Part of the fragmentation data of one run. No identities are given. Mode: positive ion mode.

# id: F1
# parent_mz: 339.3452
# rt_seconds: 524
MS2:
125.0953: 11
128.1143: 14
137.1326: 11
155.1481: 12
168.1434: 10
195.1335: 11
205.1881: 12
212.1962: 12
308.9273: 11
337.1030: 93
337.1594: 21
337.2224: 15
337.3470: 25
339.3425: 100
$$$$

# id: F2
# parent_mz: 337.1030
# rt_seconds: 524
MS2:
137.0565: 3
137.1310: 5
179.0906: 3
257.1352: 3
267.2674: 6
268.2582: 3
271.2458: 3
282.2792: 3
289.2589: 4
317.2173: 3
321.3195: 7
335.2153: 5
335.2459: 4
337.1023: 100
$$$$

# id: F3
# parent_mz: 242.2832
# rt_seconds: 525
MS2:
165.0937: 13
225.1506: 4
226.1720: 3
242.2815: 100
$$$$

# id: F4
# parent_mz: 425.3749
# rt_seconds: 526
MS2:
83.0628: 59
83.0863: 40
97.1026: 57
121.0972: 39
159.1071: 51
165.0910: 40
173.0979: 41
217.1975: 43
237.1099: 42
253.1395: 40
297.2719: 49
395.2634: 43
408.3790: 47
425.3730: 100
$$$$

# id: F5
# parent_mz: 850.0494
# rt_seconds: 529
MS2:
319.9352: 5
339.9370: 3
359.9446: 5
543.9590: 5
563.9793: 5
675.9803: 12
676.9749: 4
808.0004: 100
809.0064: 17
810.0064: 3
850.0481: 36
$$$$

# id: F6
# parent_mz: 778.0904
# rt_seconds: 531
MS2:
87.0432: 19
279.1579: 18
354.1024: 20
412.3727: 20
476.3966: 19
480.0050: 20
561.9783: 35
615.5273: 24
693.9840: 100
694.9921: 46
736.0338: 57
737.0149: 20
757.3236: 17
775.6129: 20
$$$$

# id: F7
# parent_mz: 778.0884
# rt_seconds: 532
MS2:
89.0522: 12
110.0585: 11
175.1347: 17
231.1349: 10
267.1744: 15
317.9381: 10
378.9644: 14
387.9927: 12
410.2789: 13
513.9967: 12
561.9775: 18
693.9927: 100
736.0242: 32
778.0908: 37
$$$$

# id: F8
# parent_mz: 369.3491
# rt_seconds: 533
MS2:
96.0875: 17
97.1012: 15
101.0569: 17
124.0863: 19
127.0756: 12
147.1180: 24
161.1299: 23
199.9719: 18
204.1792: 20
233.2237: 15
273.2574: 15
293.1803: 12
367.3359: 36
369.3470: 100
$$$$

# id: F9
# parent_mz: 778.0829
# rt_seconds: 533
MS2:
117.0907: 51
233.1735: 17
253.2115: 17
285.0305: 16
295.2580: 15
317.9375: 22
337.9409: 36
429.9542: 14
541.9983: 17
561.9729: 33
581.9561: 15
693.9946: 100
694.9935: 18
736.0410: 39
$$$$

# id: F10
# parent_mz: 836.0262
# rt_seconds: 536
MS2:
107.0839: 13
115.1123: 13
116.0795: 16
200.1233: 14
245.9344: 12
249.1561: 13
337.2484: 16
371.2080: 16
432.9391: 15
443.3504: 13
807.9893: 43
808.0424: 12
817.5378: 14
836.0367: 100
$$$$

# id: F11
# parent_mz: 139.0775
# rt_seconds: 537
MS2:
97.0605: 4
139.0782: 100
$$$$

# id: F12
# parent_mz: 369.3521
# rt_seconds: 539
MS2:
95.0821: 27
111.0755: 16
125.0872: 13
135.1127: 19
147.1172: 9
161.1277: 20
162.1295: 15
179.1017: 14
245.2234: 15
255.2032: 8
285.0061: 13
330.9477: 15
367.3433: 29
369.3571: 100
$$$$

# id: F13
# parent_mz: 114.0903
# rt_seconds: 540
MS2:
113.1036: 12
114.0908: 100
$$$$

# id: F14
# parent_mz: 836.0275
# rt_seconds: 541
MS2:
175.1296: 49
181.1135: 22
189.0750: 22
245.9388: 29
373.0773: 19
389.2888: 21
437.9613: 20
549.4944: 26
582.4236: 20
695.9940: 21
728.5952: 19
808.0247: 72
832.6068: 26
836.0308: 100
$$$$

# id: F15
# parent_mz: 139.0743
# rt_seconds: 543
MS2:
139.0296: 22
139.0763: 100
139.4352: 5
$$$$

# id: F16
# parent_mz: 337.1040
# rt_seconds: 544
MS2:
85.1008: 18
97.0596: 27
127.1121: 27
179.1423: 25
187.0703: 24
223.1524: 36
247.2369: 11
277.1686: 20
291.0650: 24
298.3077: 14
303.2986: 12
320.1907: 18
335.2576: 15
337.1001: 100
$$$$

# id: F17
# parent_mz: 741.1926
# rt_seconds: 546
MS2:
239.0938: 47
281.0473: 23
285.0128: 14
299.0621: 100
300.0602: 34
301.0549: 33
341.0084: 20
355.0708: 43
359.0273: 27
360.0204: 16
429.0893: 54
430.0892: 23
503.1084: 74
504.1093: 21
$$$$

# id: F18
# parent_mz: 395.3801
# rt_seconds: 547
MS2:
123.1122: 67
137.1328: 61
165.1265: 76
183.1140: 79
213.1771: 76
231.0791: 67
287.1468: 75
293.2072: 75
302.2574: 79
355.2401: 82
361.3015: 91
393.2054: 62
393.2629: 100
393.3257: 71
$$$$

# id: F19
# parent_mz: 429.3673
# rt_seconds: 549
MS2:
81.0682: 13
121.0976: 11
137.0564: 11
151.1411: 14
161.0558: 21
165.0880: 47
166.0991: 16
175.1090: 13
177.1086: 19
205.1378: 17
215.1390: 14
235.1697: 14
369.2295: 23
429.3705: 100
$$$$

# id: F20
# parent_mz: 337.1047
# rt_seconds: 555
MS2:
111.0774: 56
119.0808: 35
143.0705: 40
167.1426: 32
199.1287: 37
219.1367: 39
220.1439: 70
229.1935: 37
291.2724: 72
300.2789: 35
303.2299: 39
319.2601: 34
335.2560: 34
337.1048: 100
$$$$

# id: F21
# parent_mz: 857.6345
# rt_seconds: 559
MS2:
115.0765: 5
117.0952: 5
123.0834: 4
157.1210: 4
175.1285: 6
217.1083: 3
233.1737: 10
235.1392: 3
271.1557: 4
279.1619: 3
281.2468: 4
282.2460: 5
583.4379: 4
857.6314: 100
$$$$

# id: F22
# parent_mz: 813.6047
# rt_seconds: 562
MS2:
97.0613: 3
175.1326: 4
176.0957: 3
225.0445: 3
281.2497: 3
309.2761: 4
355.0724: 3
429.0871: 3
609.3750: 3
809.6575: 4
810.6530: 3
810.6714: 3
811.6437: 3
813.6084: 100
$$$$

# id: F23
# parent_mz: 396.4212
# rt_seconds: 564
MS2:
109.1023: 16
135.1176: 15
148.0914: 15
152.1152: 7
163.1456: 7
193.1485: 11
199.0703: 8
211.1318: 14
227.1759: 11
228.2340: 22
261.2745: 12
273.1795: 9
299.1609: 7
396.4232: 100
$$$$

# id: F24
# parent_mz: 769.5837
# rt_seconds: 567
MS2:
87.0486: 4
117.0923: 6
145.0867: 6
161.1135: 4
175.1364: 8
236.2342: 4
281.2617: 8
294.2225: 4
307.2656: 7
331.2585: 6
503.3215: 5
664.4609: 5
766.6448: 4
769.5795: 100
$$$$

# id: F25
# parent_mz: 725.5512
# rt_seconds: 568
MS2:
99.0800: 2
281.2432: 3
282.2556: 3
283.2561: 3
307.2693: 4
309.2728: 2
328.1048: 3
471.3197: 4
551.3369: 3
558.4893: 2
663.4568: 5
669.0046: 2
723.5842: 2
725.5528: 100
$$$$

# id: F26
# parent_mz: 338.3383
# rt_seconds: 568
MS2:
109.0664: 24
123.1114: 32
139.0760: 17
180.8728: 10
195.1047: 35
201.1563: 21
245.1745: 17
255.2547: 23
265.2151: 25
271.2350: 22
307.1180: 23
320.2873: 17
321.3071: 33
338.3362: 100
$$$$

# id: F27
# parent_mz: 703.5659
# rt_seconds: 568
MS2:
109.0852: 5
117.0858: 6
175.1351: 6
251.1678: 5
257.2268: 4
268.2377: 5
273.2426: 10
281.2458: 100
282.2485: 24
283.2578: 11
303.1699: 5
415.2602: 5
563.4164: 6
566.4070: 5
$$$$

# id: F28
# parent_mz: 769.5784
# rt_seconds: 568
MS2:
117.0897: 17
157.1154: 6
205.1973: 7
217.1679: 6
219.1378: 7
228.9990: 7
233.1720: 12
261.1710: 14
309.3311: 7
355.1541: 7
385.1364: 6
707.5460: 6
767.5839: 6
769.5831: 100
$$$$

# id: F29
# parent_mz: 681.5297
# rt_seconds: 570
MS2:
107.0829: 2
175.0802: 2
214.1139: 2
224.0971: 2
281.2437: 3
282.2468: 2
283.2445: 2
307.2593: 2
337.1100: 3
427.2987: 2
495.2793: 2
597.9570: 2
679.5446: 7
681.5276: 100
$$$$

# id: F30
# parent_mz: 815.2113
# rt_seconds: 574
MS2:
239.0953: 13
281.0534: 20
285.0101: 20
299.0607: 59
300.0594: 12
301.0639: 14
355.0720: 100
356.0695: 64
357.0664: 11
360.0295: 12
373.0840: 14
416.0468: 11
503.1156: 12
578.1263: 11
$$$$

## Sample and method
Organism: Homo sapiens
MS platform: maXis
Preparation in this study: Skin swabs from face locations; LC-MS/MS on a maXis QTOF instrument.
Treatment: Colgate facial cleanser
Time: day 1, 0 hours after first use
Material: facial skin swab
Project: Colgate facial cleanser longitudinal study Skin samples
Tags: Facial cleanser, skin, temporal
